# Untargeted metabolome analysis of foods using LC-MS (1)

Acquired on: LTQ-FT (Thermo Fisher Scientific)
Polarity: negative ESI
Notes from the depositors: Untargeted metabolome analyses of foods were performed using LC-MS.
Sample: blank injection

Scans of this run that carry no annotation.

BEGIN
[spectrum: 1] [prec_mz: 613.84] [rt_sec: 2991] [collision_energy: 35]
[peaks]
435.18/999,471.46/671,527.06/596
530.02/665,534.91/460,536.46/533
591.36/888,595.76/823,598.10/860
605.02/727
END

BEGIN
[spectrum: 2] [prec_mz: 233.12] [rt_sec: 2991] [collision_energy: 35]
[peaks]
186.78/12,189.08/35,197.13/14
215.07/999,217.33/20,233.26/23
END

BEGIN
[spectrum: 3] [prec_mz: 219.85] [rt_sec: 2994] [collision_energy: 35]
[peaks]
98.90/21,117.95/37,172.99/50
175.08/384,176.24/81,183.97/34
201.08/865,201.93/999,203.05/140
219.78/80
END

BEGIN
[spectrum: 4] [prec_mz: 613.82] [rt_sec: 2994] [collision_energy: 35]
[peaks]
267.09/721,523.64/416,554.61/403
567.34/619,568.00/712,569.28/390
585.72/486,591.35/999,596.69/907
599.87/441
END

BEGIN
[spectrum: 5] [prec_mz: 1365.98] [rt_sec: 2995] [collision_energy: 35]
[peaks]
1106.02/632,1205.81/999
END

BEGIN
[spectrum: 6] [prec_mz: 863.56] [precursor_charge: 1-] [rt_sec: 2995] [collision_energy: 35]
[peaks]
283.47/448,399.08/368,419.37/999
581.49/366,701.54/366,721.56/371
799.83/655,805.78/357,836.57/687
845.02/406
END

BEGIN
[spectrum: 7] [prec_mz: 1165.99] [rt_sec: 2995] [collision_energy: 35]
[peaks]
1006.00/999,1101.19/95,1120.95/68
1121.73/174,1143.46/356,1147.14/165
END

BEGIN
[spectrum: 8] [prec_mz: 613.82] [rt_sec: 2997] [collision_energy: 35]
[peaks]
463.73/321,483.85/340,500.30/367
524.05/296,533.57/346,559.49/295
560.43/344,567.51/999,595.26/355
605.12/397
END

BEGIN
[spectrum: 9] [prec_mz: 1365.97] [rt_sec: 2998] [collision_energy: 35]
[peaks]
1206.20/999,1288.14/472
END

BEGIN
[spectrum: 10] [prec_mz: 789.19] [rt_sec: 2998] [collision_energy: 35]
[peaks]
506.31/848,701.26/664,712.61/312
724.92/376,739.36/492,743.17/999
750.63/648,767.44/407,771.08/689
775.57/359
END

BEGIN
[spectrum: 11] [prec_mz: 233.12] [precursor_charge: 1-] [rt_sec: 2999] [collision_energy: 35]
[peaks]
186.95/13,189.02/50,196.94/26
215.18/999,217.04/23,233.18/49
END

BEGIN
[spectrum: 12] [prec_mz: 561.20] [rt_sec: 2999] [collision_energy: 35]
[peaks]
452.05/145,473.18/206,475.24/151
497.44/168,515.04/410,532.05/232
538.02/162,542.92/274,545.19/159
552.14/999
END

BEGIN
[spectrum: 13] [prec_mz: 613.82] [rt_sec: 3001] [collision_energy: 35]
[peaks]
366.93/280,369.42/189,425.85/177
437.25/293,542.41/203,562.20/170
566.13/340,567.22/611,577.27/213
595.70/999
END

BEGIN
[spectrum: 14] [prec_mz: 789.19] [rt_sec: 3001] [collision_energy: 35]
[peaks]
417.49/383,419.46/329,437.45/199
441.48/999,691.17/382,701.52/961
745.32/224,752.69/376,770.85/945
781.31/423
END

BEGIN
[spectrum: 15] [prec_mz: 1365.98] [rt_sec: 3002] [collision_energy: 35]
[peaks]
997.78/276,1205.93/999,1272.22/531
1301.51/111,1319.38/650,1321.80/331
1333.48/575
END

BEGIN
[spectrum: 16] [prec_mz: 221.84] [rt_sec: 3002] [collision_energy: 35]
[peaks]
96.09/25,154.82/21,176.02/19
177.15/49,177.97/82,183.22/17
184.86/40,193.22/68,203.77/999
205.05/73
END

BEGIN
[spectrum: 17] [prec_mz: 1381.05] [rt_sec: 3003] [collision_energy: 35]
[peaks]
741.20/999
END

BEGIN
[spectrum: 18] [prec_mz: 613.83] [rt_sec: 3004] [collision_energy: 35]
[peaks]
378.31/398,473.98/388,566.43/330
577.23/485,578.12/999,581.89/659
582.69/352,586.57/398,595.32/603
596.14/957
END

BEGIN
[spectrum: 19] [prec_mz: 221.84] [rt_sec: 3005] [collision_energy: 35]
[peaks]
138.90/18,163.19/59,176.40/216
177.12/92,178.14/58,203.28/98
203.92/999,205.06/70,209.17/60
221.96/77
END

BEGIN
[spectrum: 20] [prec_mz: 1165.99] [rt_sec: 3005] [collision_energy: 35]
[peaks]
906.31/21,1005.92/999,1029.95/23
1085.35/20,1132.99/154,1143.69/391
END

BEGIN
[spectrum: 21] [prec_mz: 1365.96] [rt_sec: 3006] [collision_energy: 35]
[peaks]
1206.18/999,1346.19/872
END

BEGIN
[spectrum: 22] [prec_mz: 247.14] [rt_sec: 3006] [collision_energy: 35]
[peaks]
96.06/17,200.99/14,203.00/39
210.84/45,229.15/999,231.10/13
END

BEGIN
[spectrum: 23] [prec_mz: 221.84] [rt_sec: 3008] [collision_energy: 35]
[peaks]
151.13/32,177.11/154,177.77/29
184.81/52,185.90/30,186.84/67
194.03/50,203.87/999,206.14/45
221.73/51
END

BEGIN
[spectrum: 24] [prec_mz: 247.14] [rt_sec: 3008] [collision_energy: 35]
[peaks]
149.17/16,166.95/17,184.99/22
200.81/15,203.07/62,210.89/11
229.15/999,231.10/30
END

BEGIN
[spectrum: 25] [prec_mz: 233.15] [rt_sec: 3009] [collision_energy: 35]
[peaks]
187.20/10,189.07/28,196.82/18
215.13/999,217.06/23,233.27/37
END

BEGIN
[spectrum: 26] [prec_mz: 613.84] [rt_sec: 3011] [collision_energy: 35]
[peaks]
384.86/228,540.54/528,556.40/436
567.03/201,567.97/774,569.70/887
570.67/200,590.91/851,595.29/476
596.06/999
END

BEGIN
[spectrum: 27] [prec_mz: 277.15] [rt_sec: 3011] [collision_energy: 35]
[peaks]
160.95/39,162.85/26,199.15/82
215.13/95,230.91/50,233.06/48
241.29/112,247.45/38,249.24/22
259.16/999
END

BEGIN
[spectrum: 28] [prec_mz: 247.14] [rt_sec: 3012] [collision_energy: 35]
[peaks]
178.86/15,184.89/14,202.80/30
211.01/40,229.18/999
END

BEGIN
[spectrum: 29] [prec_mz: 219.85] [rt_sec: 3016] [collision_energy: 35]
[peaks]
159.07/31,172.91/92,175.04/404
175.95/28,183.54/67,190.94/35
201.14/729,201.99/999,205.40/13
219.94/27
END

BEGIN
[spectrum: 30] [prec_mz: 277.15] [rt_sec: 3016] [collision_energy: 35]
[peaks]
193.20/35,199.10/61,213.21/30
215.04/137,231.06/49,233.04/70
238.96/23,241.23/93,249.03/51
259.13/999
END

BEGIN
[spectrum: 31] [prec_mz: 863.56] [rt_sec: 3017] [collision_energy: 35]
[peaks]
281.32/278,283.44/587,804.83/223
817.11/390,817.90/834,824.77/284
833.79/999,844.08/395,845.64/554
855.02/496
END

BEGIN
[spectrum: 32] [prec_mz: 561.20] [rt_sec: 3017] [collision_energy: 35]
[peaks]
389.23/178,476.84/323,493.24/337
515.16/936,516.00/203,525.36/198
532.34/227,539.04/173,543.09/999
552.45/405
END

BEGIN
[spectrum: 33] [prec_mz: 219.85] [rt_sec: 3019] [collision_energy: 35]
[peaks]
82.95/23,135.33/23,146.13/24
149.26/44,172.97/187,175.18/373
183.83/71,201.10/906,201.95/999
203.35/81
END

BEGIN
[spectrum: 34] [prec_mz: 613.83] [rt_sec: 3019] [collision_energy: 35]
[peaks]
395.04/333,499.76/281,521.00/677
566.61/368,568.93/295,569.72/540
578.01/259,590.20/258,595.34/999
605.32/883
END

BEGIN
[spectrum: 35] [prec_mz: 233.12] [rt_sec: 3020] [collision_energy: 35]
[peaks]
187.17/15,189.08/12,215.14/999
217.08/39,233.12/17
END

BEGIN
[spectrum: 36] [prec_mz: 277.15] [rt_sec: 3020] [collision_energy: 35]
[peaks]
107.93/26,199.07/163,205.00/33
215.21/159,217.01/57,218.98/33
233.07/54,239.16/44,241.22/59
259.12/999
END

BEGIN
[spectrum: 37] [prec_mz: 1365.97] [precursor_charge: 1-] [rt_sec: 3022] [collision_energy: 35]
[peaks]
1105.89/608,1303.16/310,1341.26/579
1366.04/999
END

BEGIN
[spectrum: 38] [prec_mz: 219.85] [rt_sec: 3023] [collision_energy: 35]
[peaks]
134.82/36,173.01/154,175.03/578
184.47/42,201.05/974,201.86/999
202.87/51,203.96/36,204.96/44
219.80/108
END

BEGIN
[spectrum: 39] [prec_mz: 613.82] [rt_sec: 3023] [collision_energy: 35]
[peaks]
179.06/492,313.11/276,387.15/397
517.85/276,567.09/999,568.04/301
569.52/295,586.02/279,590.12/263
597.57/270
END

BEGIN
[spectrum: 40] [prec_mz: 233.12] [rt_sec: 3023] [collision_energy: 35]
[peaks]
189.01/26,197.06/16,215.09/999
233.17/25
END

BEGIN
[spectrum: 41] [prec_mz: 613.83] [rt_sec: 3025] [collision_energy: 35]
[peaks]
555.61/157,561.40/266,567.48/317
568.09/449,577.21/173,591.77/425
593.81/154,595.22/999,604.43/221
613.94/194
END

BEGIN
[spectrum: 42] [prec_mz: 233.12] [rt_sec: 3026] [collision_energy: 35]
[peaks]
159.04/14,188.97/11,195.03/13
196.98/14,215.17/999,217.24/17
233.29/48
END

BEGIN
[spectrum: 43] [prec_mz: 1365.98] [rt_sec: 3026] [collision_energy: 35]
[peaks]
1205.79/240,1288.22/999
END

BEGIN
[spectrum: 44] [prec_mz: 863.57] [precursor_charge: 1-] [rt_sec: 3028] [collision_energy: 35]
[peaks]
241.08/411,419.07/393,771.96/232
773.77/270,775.07/352,816.89/270
818.31/249,819.60/320,835.34/241
845.35/999
END

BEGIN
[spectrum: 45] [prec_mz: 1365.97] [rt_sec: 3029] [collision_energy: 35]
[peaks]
1320.64/214,1365.58/999
END

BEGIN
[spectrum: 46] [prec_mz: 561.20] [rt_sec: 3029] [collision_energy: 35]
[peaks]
489.21/203,509.87/389,514.96/315
515.99/321,516.86/314,517.48/436
526.25/358,543.10/999,545.22/293
551.26/397
END

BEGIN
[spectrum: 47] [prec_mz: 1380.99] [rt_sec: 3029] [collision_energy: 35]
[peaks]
1311.91/615,1315.88/999
END

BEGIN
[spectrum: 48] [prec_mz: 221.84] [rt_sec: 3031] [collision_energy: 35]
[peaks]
174.93/48,178.14/113,182.99/20
184.19/22,191.11/32,192.21/20
201.74/26,203.85/999,204.89/110
221.88/26
END

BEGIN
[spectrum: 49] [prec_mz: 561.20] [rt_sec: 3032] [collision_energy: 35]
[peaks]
353.24/377,472.76/301,492.91/504
515.10/578,516.60/404,518.19/273
542.98/999,543.99/536,549.41/432
552.66/606
END

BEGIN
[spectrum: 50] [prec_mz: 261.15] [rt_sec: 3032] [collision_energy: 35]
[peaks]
199.09/18,215.00/26,217.06/81
218.07/12,225.01/12,233.08/20
243.13/999,243.92/36,246.04/16
246.87/12
END

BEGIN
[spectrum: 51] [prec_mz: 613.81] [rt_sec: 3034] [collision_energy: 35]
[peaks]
516.94/999,549.26/783
END

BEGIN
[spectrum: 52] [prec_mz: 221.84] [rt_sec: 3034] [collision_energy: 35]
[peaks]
96.86/44,110.86/117,135.14/42
175.06/63,185.13/68,192.70/57
201.22/58,203.26/485,203.88/999
221.90/68
END

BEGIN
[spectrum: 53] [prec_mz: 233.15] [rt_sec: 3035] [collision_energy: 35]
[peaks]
187.05/17,188.99/15,215.09/999
217.20/36,233.23/37
END

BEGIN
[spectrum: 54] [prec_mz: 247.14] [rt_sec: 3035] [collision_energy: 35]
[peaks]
184.95/13,198.92/13,201.00/24
202.96/49,211.04/71,219.57/15
229.16/999
END

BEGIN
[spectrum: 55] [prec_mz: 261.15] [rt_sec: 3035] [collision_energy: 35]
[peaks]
192.78/13,199.26/18,205.82/15
215.05/25,217.09/59,219.88/24
225.19/32,243.18/999,243.92/32
245.20/36
END

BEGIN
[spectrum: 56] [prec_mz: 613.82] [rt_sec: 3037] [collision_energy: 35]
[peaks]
310.72/623,518.14/427,537.84/518
539.12/610,556.10/935,567.59/999
577.43/425,578.17/650,590.95/638
596.26/613
END

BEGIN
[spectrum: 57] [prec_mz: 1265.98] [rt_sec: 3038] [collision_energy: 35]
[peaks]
724.13/31,952.22/38,1006.09/32
1034.22/26,1065.67/45,1105.94/999
1118.15/90,1194.24/29,1256.66/226
END

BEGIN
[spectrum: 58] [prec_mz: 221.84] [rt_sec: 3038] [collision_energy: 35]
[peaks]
135.85/37,137.19/32,175.15/50
177.09/97,178.07/57,178.79/50
193.85/71,203.80/999,205.09/182
221.86/151
END

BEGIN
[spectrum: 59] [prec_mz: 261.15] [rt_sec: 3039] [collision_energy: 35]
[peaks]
88.80/11,203.05/36,215.06/33
216.99/94,218.00/16,219.94/17
225.07/55,243.13/999,243.82/48
245.05/21
END

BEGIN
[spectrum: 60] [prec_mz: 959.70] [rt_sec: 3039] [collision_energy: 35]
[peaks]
528.20/127,779.62/245,903.55/84
913.77/202,923.07/84,927.51/999
940.38/87,942.07/428,943.99/157
959.31/75
END
